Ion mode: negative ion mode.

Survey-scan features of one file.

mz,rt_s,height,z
234.818,857,1.0e1,-
486.275,858,1.2e1,-
714.163,858,1.1e1,-
723.507,858,5.1e0,-
465.311,858,1.3e1,-
138.886,858,4.1e0,-
467.299,858,4.1e0,-
174.824,860,1.2e1,-
199.850,861,2.7e1,-
114.933,861,1.7e1,-
118.996,861,3.0e0,-
197.854,862,1.0e1,-
112.983,862,1.5e1,-
429.796,862,8.1e0,-
137.006,863,1.9e1,-
174.864,863,1.7e1,-
311.166,863,9.1e0,-
174.830,863,1.6e1,-
197.809,863,7.1e0,-
681.431,864,1.6e1,-
113.928,864,1.4e1,-
135.895,864,1.2e1,-
159.863,864,1.2e1,-
485.273,865,3.7e1,-
200.851,865,2.2e1,-
161.866,865,1.0e1,-
174.826,867,1.9e1,-
925.225,867,9.6e0,-
137.003,868,1.9e1,-
421.214,868,1.8e1,-
405.263,869,3.4e1,-
144.922,869,2.3e1,-
197.802,869,1.1e1,-
137.008,869,1.8e1,-
101.927,869,1.5e1,-
833.531,869,7.1e0,-
123.905,870,6.7e0,-
161.871,871,9.1e0,-
216.853,872,1.2e1,-
172.828,873,2.6e1,-
168.833,873,2.4e1,-
178.856,874,1.1e1,-
144.923,874,2.2e1,-
293.185,874,1.8e1,-
681.437,874,1.6e1,-
311.172,874,1.0e1,-
170.831,875,3.2e1,-
117.927,876,3.9e1,-
199.847,876,3.1e1,-
339.192,876,1.0e1,-
685.462,876,6.1e0,-
405.256,876,3.6e1,-
174.860,876,1.6e1,-
174.822,876,1.0e1,-
137.008,877,1.4e1,-
421.225,877,1.8e1,-
118.929,877,1.4e1,-
197.852,877,9.1e0,-
713.162,878,1.5e1,-
118.899,878,9.0e0,-
326.181,878,1.6e1,-
127.927,879,8.1e0,-
465.306,879,1.3e1,-
210.818,879,1.2e1,-
200.850,880,2.7e1,-
114.937,880,1.6e1,-
195.803,880,1.2e1,-
159.867,880,8.1e0,-
125.926,881,2.9e1,-
713.173,881,1.9e1,-
101.927,881,1.8e1,-
683.460,881,1.7e1,-
162.838,882,1.1e1,-
113.925,882,2.2e1,-
189.846,882,1.2e1,-
409.238,883,2.7e1,-
118.922,883,1.5e1,-
308.748,883,1.1e1,-
210.822,883,1.1e1,-
406.261,883,1.2e1,-
571.351,883,5.1e0,-
113.920,885,1.9e1,-
339.198,885,1.5e1,-
125.924,885,2.7e1,1
293.175,886,2.9e1,-
274.789,886,1.1e1,-
326.184,886,1.1e1,-
161.862,886,8.7e0,-
135.892,886,8.1e0,-
101.932,887,1.7e1,-
272.790,887,1.1e1,-
118.929,887,1.4e1,-
136.886,888,3.2e1,-
465.301,888,1.9e1,-
216.849,888,1.4e1,-
183.856,888,6.1e0,-
713.166,889,1.5e1,-
270.860,889,8.1e0,-
353.213,889,7.1e0,-
707.435,889,1.5e1,-
210.813,890,9.1e0,-
326.191,890,9.1e0,-
719.499,890,7.1e0,-
571.346,890,6.1e0,-
170.831,890,2.5e1,-
172.827,891,2.5e1,-
132.869,891,6.1e0,-
168.835,891,2.2e1,-
197.863,891,8.1e0,-
714.162,892,1.2e1,-
263.159,894,9.5e0,-
101.928,895,2.3e1,-
326.182,895,1.4e1,-
208.825,896,1.4e1,-
125.899,896,9.3e0,-
114.934,896,2.7e1,-
406.260,896,2.2e1,-
707.445,896,1.6e1,-
162.840,897,1.5e1,-
983.444,897,8.1e0,-
293.175,897,3.5e1,-
170.832,897,2.2e1,-
113.925,897,2.1e1,-
263.163,897,1.4e1,-
176.853,898,1.3e1,-
682.447,898,1.0e1,-
485.277,899,2.5e1,-
201.854,899,1.6e1,-
200.851,899,3.8e1,-
208.826,899,1.5e1,-
217.850,899,1.1e1,-
234.822,900,1.9e1,-
184.856,900,1.6e1,-
197.809,900,1.1e1,-
118.895,900,1.1e1,-
161.864,901,7.1e0,-
683.451,902,2.3e1,-
216.853,903,3.2e1,-
172.861,903,1.1e1,-
160.835,903,8.2e0,-
101.930,903,3.0e1,-
299.769,904,1.4e1,-
118.928,905,2.0e1,-
714.169,905,1.2e1,-
113.927,906,2.4e1,-
710.472,906,1.4e1,-
136.891,906,4.1e1,-
174.866,906,2.8e1,-
190.852,906,1.0e1,-
308.751,907,2.2e1,-
287.778,907,8.1e0,-
713.162,907,1.9e1,-
114.934,908,3.7e1,-
637.121,908,1.8e1,-
707.455,908,1.7e1,-
703.536,908,7.1e0,-
811.462,908,5.6e0,-
274.786,908,2.6e1,-
210.819,908,2.2e1,-
198.850,908,1.3e1,-
306.747,908,9.7e0,-
217.853,909,1.5e1,-
190.856,909,1.4e1,-
457.311,909,1.2e1,-
695.546,909,9.1e0,-
112.982,910,3.3e1,-
183.859,910,1.1e1,-
135.892,911,1.4e1,-
709.481,912,2.3e1,-
145.921,912,7.9e0,-
141.922,912,1.0e1,-
406.259,913,2.5e1,-
310.743,913,2.3e1,-
467.295,913,1.0e1,-
395.247,913,3.6e1,-
390.709,914,1.2e1,-
123.902,914,1.4e1,-
940.399,914,1.0e1,-
174.866,915,2.4e1,-
675.511,915,6.6e0,-
926.225,915,1.5e1,-
451.319,915,6.1e0,-
311.169,916,7.1e0,-
700.497,916,1.2e1,-
213.858,917,7.1e0,-
485.278,917,3.7e1,-
214.851,917,1.1e1,-
144.918,918,4.0e1,-
274.782,918,2.9e1,-
217.851,918,2.1e1,-
184.860,918,1.5e1,-
392.693,918,1.4e1,-
481.324,918,1.3e1,-
172.863,918,1.2e1,-
358.731,918,9.7e0,-
421.219,918,2.1e1,-
306.744,919,1.4e1,-
310.744,919,1.7e1,-
681.438,920,2.6e1,-
308.749,920,2.3e1,-
